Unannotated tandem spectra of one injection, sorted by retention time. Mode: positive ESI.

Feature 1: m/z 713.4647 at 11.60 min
<Mz>713.461 120.973 124.084 461.237 142.942 293.294 317.113 437.220 709.698 317.212 439.231 711.472 494.825 417.310 423.066 631.150 535.454 181.119 615.480 252.206 519.302 629.384</Mz>
<intensity>1000 52 33 31 30 30 28 28 28 27 26 25 25 24 24 24 24 23 23 23 23 22</intensity>

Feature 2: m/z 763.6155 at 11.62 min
<Mz>763.611 164.000 760.452 761.539 179.072 101.070 162.973 271.970 310.011 637.314 480.294 724.902 650.457 302.942 485.399 702.355 654.031 599.572 146.971 627.380 576.471 340.981</Mz>
<intensity>1000 108 107 106 95 94 85 85 85 77 76 76 75 71 71 69 68 67 66 66 63 62</intensity>

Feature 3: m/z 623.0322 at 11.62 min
<Mz>539.977 623.037 477.955 351.949 557.999 393.943 413.953 331.935 475.961 456.012 227.102 457.999 620.404 418.972 455.963 478.990 602.311 289.921 476.984 153.125 229.078 541.069</Mz>
<intensity>1000 638 343 338 253 218 191 181 171 166 163 157 157 149 147 142 141 134 132 127 127 126</intensity>

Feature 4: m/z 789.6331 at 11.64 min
<Mz>789.634 101.070 401.319 139.979 198.971 265.946 167.055 301.290 385.083 709.378 785.590 204.986 325.187 730.291 741.454 786.033 149.131 395.251 711.195 466.338 763.705 448.145</Mz>
<intensity>1000 83 39 34 34 32 32 31 30 30 30 29 29 29 29 29 28 28 27 24 24 23</intensity>

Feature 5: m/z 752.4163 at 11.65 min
<Mz>709.391 710.397 713.469 711.393 714.479 712.384 713.408 712.475 579.359 692.460 631.422 711.220 709.139 691.474 565.340 184.076 628.635 719.638 693.351 168.064 691.514 413.271</Mz>
<intensity>1000 783 617 589 390 204 125 84 83 75 65 65 64 59 56 49 47 45 44 44 44 42</intensity>

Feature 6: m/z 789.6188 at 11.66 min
<Mz>152.051 198.973 311.320 709.371 451.124 444.112 787.492 135.109 229.008 158.980 290.104 708.489 529.218 727.593 465.047 735.743 740.446 314.997 756.611 507.360 377.307 651.819</Mz>
<intensity>1000 980 942 875 846 836 827 817 750 721 683 664 654 644 635 635 635 586 567 557 529 529</intensity>

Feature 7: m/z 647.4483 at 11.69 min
<Mz>441.305 347.180 118.945 203.033 391.204 605.941 512.504 287.229 645.518 533.064 511.175 252.245 442.313 581.229 189.173 413.022 176.154 364.988 645.551 200.033 271.324 579.009</Mz>
<intensity>1000 568 471 432 408 408 398 393 388 379 364 350 350 335 311 311 301 301 296 291 277 277</intensity>

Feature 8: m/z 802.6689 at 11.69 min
<Mz>734.662 735.668 101.073 513.264 185.075 116.107 732.648 184.078 161.020 533.359 471.406 482.394 734.520 786.698 363.254 647.495 703.601 649.014 567.196 600.041 670.586 226.050</Mz>
<intensity>1000 349 111 94 85 84 77 74 72 69 65 63 60 59 58 56 56 55 53 53 52 44</intensity>

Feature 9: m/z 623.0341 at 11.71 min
<Mz>540.007 623.033 477.990 413.967 558.006 311.951 455.991 173.075 351.961 393.977 456.903 292.927 476.007 513.452 419.129 191.962 331.958 395.972 164.959 350.963 353.952 511.121</Mz>
<intensity>1000 410 382 251 172 171 143 134 129 125 125 120 117 111 110 101 100 95 92 90 90 88</intensity>

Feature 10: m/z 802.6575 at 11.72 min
<Mz>734.689 735.694 736.707 734.621 357.055 226.934 799.609 762.593 736.597 800.529 409.341 555.001 735.548 734.764 784.521 678.475 753.517 734.519 799.505 197.059 386.253 723.006</Mz>
<intensity>1000 559 284 221 127 120 112 109 107 107 104 104 103 96 91 87 85 82 82 80 79 74</intensity>

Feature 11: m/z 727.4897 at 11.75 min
<Mz>727.487 725.526 724.825 725.480 725.572 685.416 686.432 186.098 162.991 638.352 197.966 205.200 433.373 685.458 563.496 267.072 707.617 725.727 584.451 442.985 404.288 724.930</Mz>
<intensity>1000 126 119 116 109 76 47 43 37 37 33 32 32 32 32 31 31 31 30 30 29 28</intensity>

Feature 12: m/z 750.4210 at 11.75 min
<Mz>709.390 713.458 705.502 711.397 706.517 710.397 692.466 711.359 579.358 691.461 691.492 712.414 611.871 746.609 746.533 734.597 746.870 690.725 733.629 581.393 453.221 711.300</Mz>
<intensity>1000 901 654 488 470 417 401 309 276 224 211 186 162 161 159 156 156 154 139 135 134 132</intensity>

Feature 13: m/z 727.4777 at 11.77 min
<Mz>724.792 725.483 725.108 725.362 112.122 571.254 307.049 162.981 725.314 170.154 337.195 725.204 186.998 622.141 243.932 707.632 688.973 725.783 725.727 333.188 625.518 642.388</Mz>
<intensity>1000 925 692 443 372 348 320 316 316 304 304 300 281 269 265 265 249 249 245 237 237 233</intensity>

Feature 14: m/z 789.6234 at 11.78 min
<Mz>227.904 237.128 239.154 482.981 787.468 305.101 633.402 279.079 720.575 225.060 491.469 742.398 710.053 591.405 788.091 587.190 674.543 463.799 691.338 721.448 541.238 560.979</Mz>
<intensity>1000 875 858 792 783 750 717 700 650 616 608 608 591 567 550 542 542 517 517 508 500 500</intensity>

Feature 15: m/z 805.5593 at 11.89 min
<Mz>101.074 776.592 734.663 265.101 678.976 163.147 678.421 734.448 146.955 736.646 589.517 762.996 527.023 670.418 699.246 802.923 452.299 379.098 805.551 738.562 396.393 667.022</Mz>
<intensity>1000 290 281 202 180 178 156 149 147 139 130 130 128 128 123 123 119 116 114 112 110 106</intensity>

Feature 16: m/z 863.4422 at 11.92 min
<Mz>727.481 728.480 727.084 147.127 432.270 729.497 364.279 291.907 320.959 730.930 112.998 117.967 133.107 264.008 228.940 369.289 694.990 643.018 713.498 731.238 289.082 721.601</Mz>
<intensity>1000 453 134 119 101 101 94 89 89 89 88 86 86 79 74 73 70 64 63 62 61 61</intensity>

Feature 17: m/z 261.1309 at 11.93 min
<Mz>261.128 134.055 205.977 134.078 123.035 248.899 202.857 161.108 153.997 259.264 230.871 135.066 200.876 215.887 259.119 194.074</Mz>
<intensity>1000 163 138 128 120 113 111 110 105 101 100 98 96 63 58 43</intensity>

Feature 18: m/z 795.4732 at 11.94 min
<Mz>727.485 728.476 793.490 729.485 101.070 173.124 250.947 764.452 705.434 759.049 730.494 524.112 747.484 244.092 385.135 284.160 706.486 305.088 705.511 762.681 763.628 792.518</Mz>
<intensity>1000 586 465 233 188 172 159 144 142 133 122 118 118 115 110 108 103 98 98 98 93 93</intensity>

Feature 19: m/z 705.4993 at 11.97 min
<Mz>705.507 327.076 579.370 580.371 453.212 674.002 433.000 369.354 251.036 132.990 215.185 701.595 521.759 252.042 500.994 579.252 378.172 581.329 288.170 117.978 581.380 449.217</Mz>
<intensity>1000 599 597 301 259 219 198 180 171 169 169 169 165 150 148 140 132 132 130 129 129 127</intensity>

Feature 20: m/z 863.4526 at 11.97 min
<Mz>727.491 728.485 729.504 197.973 799.976 793.545 725.472 373.067 736.655 800.934 182.103 729.347 728.387 860.547 238.900 861.006 496.451 327.288 730.497 790.979 331.183 750.274</Mz>
<intensity>1000 644 147 116 102 88 85 84 83 78 76 75 73 62 58 53 51 50 50 50 49 49</intensity>

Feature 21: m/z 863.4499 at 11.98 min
<Mz>727.473 728.466 728.543 792.463 727.249 575.490 259.954 860.974 726.524 727.668 729.444 576.034 617.313 727.366 778.469 790.818 621.456 819.456 727.308 729.542 794.588 805.017</Mz>
<intensity>1000 464 212 159 138 124 121 118 110 98 88 81 81 81 80 80 74 74 73 71 67 65</intensity>

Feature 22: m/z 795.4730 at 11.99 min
<Mz>727.481 728.499 727.561 729.493 459.272 733.972 418.969 793.925 184.075 729.544 249.958 213.952 793.393 764.447 793.074 793.510 753.032 198.977 516.491 708.429 766.440 660.701</Mz>
<intensity>1000 753 312 183 165 153 150 139 137 136 131 127 126 124 117 117 113 110 107 104 100 98</intensity>

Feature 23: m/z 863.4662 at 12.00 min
<Mz>727.478 728.493 729.482 308.022 370.340 860.588 779.096 785.504 433.214 261.137 450.234 437.198 532.111 775.633 438.421 861.504 794.551 725.461 860.693 800.514 725.009 478.987</Mz>
<intensity>1000 311 200 65 62 59 55 50 47 46 46 44 40 38 36 36 35 34 34 33 32 31</intensity>

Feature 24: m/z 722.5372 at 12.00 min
<Mz>705.498 579.356 327.078 454.215 453.212 157.990 489.042 162.829 707.518 719.450 563.328 207.004 580.342 312.955 214.152 685.423 233.176 433.061 404.384 654.544 326.309 184.155</Mz>
<intensity>1000 627 269 225 206 185 172 156 153 153 148 138 137 129 124 124 121 117 114 114 111 108</intensity>

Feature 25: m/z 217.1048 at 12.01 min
<Mz>217.102 121.073 119.073 177.116 198.125 175.089 121.055 159.093 177.081</Mz>
<intensity>1000 297 158 132 126 98 89 74 61</intensity>

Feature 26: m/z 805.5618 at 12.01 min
<Mz>101.074 802.563 734.653 184.953 562.390 164.919 245.191 101.108 803.588 803.236 580.376 666.586 587.575 725.116 599.626 761.497 735.667 579.340 721.447 741.061 746.499 529.469</Mz>
<intensity>1000 223 212 177 174 172 164 153 149 143 137 135 126 124 115 113 111 109 109 103 103 101</intensity>

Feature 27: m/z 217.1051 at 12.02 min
<Mz>217.106 132.067 147.102 214.137 173.106 215.118 146.025 134.118 200.129</Mz>
<intensity>1000 193 150 148 119 119 94 91 87</intensity>

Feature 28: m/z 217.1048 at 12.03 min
<Mz>217.108 119.085 134.066 200.128 181.097</Mz>
<intensity>1000 162 96 94 36</intensity>

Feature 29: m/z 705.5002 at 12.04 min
<Mz>705.492 579.351 453.214 580.368 327.082 454.213 226.949 328.085 323.154 402.213 149.137 137.039 579.572 212.972 439.101 671.454 360.020 665.405 283.181 321.252 453.131 287.193</Mz>
<intensity>1000 957 588 402 383 231 193 192 151 126 107 105 104 102 91 91 90 86 84 82 81 79</intensity>

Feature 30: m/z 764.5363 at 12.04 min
<Mz>727.481 705.500 580.354 706.497 453.213 579.361 728.494 707.502 762.491 454.219 762.697 748.840 117.093 581.366 467.228 327.071 328.317 761.455 764.539 575.489 720.517 625.508</Mz>
<intensity>1000 561 253 231 217 215 153 150 130 91 56 54 53 49 49 48 48 48 48 46 46 45</intensity>

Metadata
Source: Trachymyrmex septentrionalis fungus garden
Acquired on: maXis
Study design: Fungus garden extracts from Trachymyrmex septentrionalis ant colonies were profiled by LC-MS/MS to test an ion identity networking workflow. The design is observational across colonies, with methanol blanks and a standard mix.
Sample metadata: material: fungus garden; extract: dichloromethane-methanol 2:1; method: reverse phase C18, ESI positive, maXis Q-TOF; latitude and longitude as deposited: 34.58 N, 78.45 W
Study: IIN - Fungus-growing T. septentrionalis Gardens Extracts LC-MS/MS
Tags: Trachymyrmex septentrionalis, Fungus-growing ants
